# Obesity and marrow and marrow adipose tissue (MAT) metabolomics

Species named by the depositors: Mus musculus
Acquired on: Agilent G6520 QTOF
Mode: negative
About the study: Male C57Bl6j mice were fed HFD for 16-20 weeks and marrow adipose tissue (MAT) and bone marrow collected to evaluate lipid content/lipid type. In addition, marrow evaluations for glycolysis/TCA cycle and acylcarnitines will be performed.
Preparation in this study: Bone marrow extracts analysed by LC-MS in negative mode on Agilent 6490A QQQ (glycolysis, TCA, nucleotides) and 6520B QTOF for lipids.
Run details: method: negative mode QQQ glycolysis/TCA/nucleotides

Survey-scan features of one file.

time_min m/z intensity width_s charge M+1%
14.40 246.900 2.4e3 8 - -
14.42 792.538 1.7e3 16 - -
14.45 432.745 2.6e3 8 - -
14.45 471.248 1.5e3 21 - -
14.47 408.759 1.8e3 20 - -
14.47 434.744 1.8e3 12 - -
14.47 456.764 1.7e3 52 - -
14.50 318.863 3.4e3 69 - -
14.53 310.795 3.1e3 9 - -
14.55 310.852 1.8e3 7 - -
14.57 276.973 2.1e3 17 - -
14.57 612.641 2.0e3 51 - -
14.57 480.744 1.9e3 61 - -
14.58 458.753 1.6e3 57 - -
14.60 239.017 1.9e3 19 - -
14.62 374.827 2.1e3 36 - -
14.62 270.847 1.7e3 21 - -
14.63 278.929 1.6e3 23 - -
14.65 310.847 2.1e3 39 - -
14.65 488.698 1.9e3 18 - -
14.67 238.862 3.5e3 58 - -
14.67 392.794 2.0e3 38 - -
14.68 236.916 3.2e3 12 - -
14.70 432.741 3.0e3 55 - -
14.72 490.699 2.6e3 59 - -
14.73 376.814 1.9e3 36 - -
14.73 492.701 1.6e3 29 - -
14.75 254.884 1.8e3 29 - -
14.80 370.752 2.2e3 10 - -
14.80 492.695 2.0e3 27 - -
14.80 408.756 2.0e3 37 - -
14.80 238.908 1.6e3 50 - -
14.82 418.761 2.1e3 40 - -
14.92 336.815 2.6e3 40 - -
14.93 434.745 1.7e3 13 - -
14.97 410.750 2.0e3 68 - -
14.98 254.884 1.6e3 30 - -
15.13 392.791 1.8e3 19 - -
15.23 312.795 1.7e3 46 - -
15.25 492.699 1.7e3 35 - -
15.25 270.846 1.6e3 28 - -
15.33 154.920 3.4e3 18 - -
15.33 318.864 2.1e3 8 - -
15.35 474.728 1.5e3 39 - -
15.36 366.763 1.8e3 35 - -
15.43 1082.032 1.5e3 11 2 121
15.50 154.922 2.8e3 8 - -
15.51 336.813 1.8e3 7 - -
15.51 539.254 1.6e3 13 1 41
15.63 336.814 1.8e3 16 - -
15.65 621.331 1.5e3 13 - -
15.68 238.862 2.0e3 43 - -
15.73 140.013 3.7e3 13 - -
15.73 284.270 2.1e3 328 - -
15.89 154.944 2.2e3 39 - -
15.89 415.202 1.6e3 9 - -
15.91 305.082 1.7e3 15 - -
15.94 296.040 2.7e3 19 - -
15.98 214.871 1.7e3 29 - -
15.99 469.727 1.6e3 20 - -
16.03 624.344 2.7e3 11 - -
16.04 311.668 3.2e3 11 2 62
16.06 631.246 1.8e3 15 1 42
16.06 336.814 1.8e3 26 - -
16.09 255.164 1.9e3 10 - -
16.11 255.161 1.6e3 9 - -
16.13 257.178 2.1e3 14 1 20
16.13 342.829 2.1e3 23 - -
16.13 310.797 1.8e3 25 - -
16.16 172.959 4.4e3 99 - -
16.26 154.946 2.0e3 16 - -
16.36 487.287 3.4e3 10 1 40
16.36 461.277 2.0e3 7 - -
16.36 503.280 1.9e3 6 - -
16.37 237.050 6.2e3 7 - -
16.37 241.147 3.1e3 4 - -
16.37 740.343 1.9e3 12 1 50
16.37 461.273 1.7e3 99 1 43
16.39 237.052 6.3e3 9 - -
16.39 229.146 2.9e3 8 - -
16.39 253.109 2.5e3 6 - -
16.39 562.868 1.9e3 5 - -
16.41 583.065 5.4e3 6 1 24
16.41 488.931 5.0e3 22 1 17
16.41 567.092 3.6e3 6 1 28
16.41 605.048 3.2e3 6 - -
16.41 621.020 2.8e3 6 - -
16.41 567.320 2.4e3 8 1 43
16.41 528.921 2.0e3 17 - -
16.41 482.912 1.9e3 24 - -
16.41 544.897 1.9e3 14 - -
16.41 546.892 1.7e3 13 - -
16.41 498.888 1.6e3 5 - -
16.41 245.118 1.6e3 13 - -
16.42 448.992 6.0e3 37 1 17
16.42 472.955 3.7e3 29 - -
16.42 480.916 3.0e3 16 - -
16.42 411.132 1.9e3 8 - -
16.42 466.949 1.6e3 17 - -
16.44 464.961 5.2e3 36 1 17
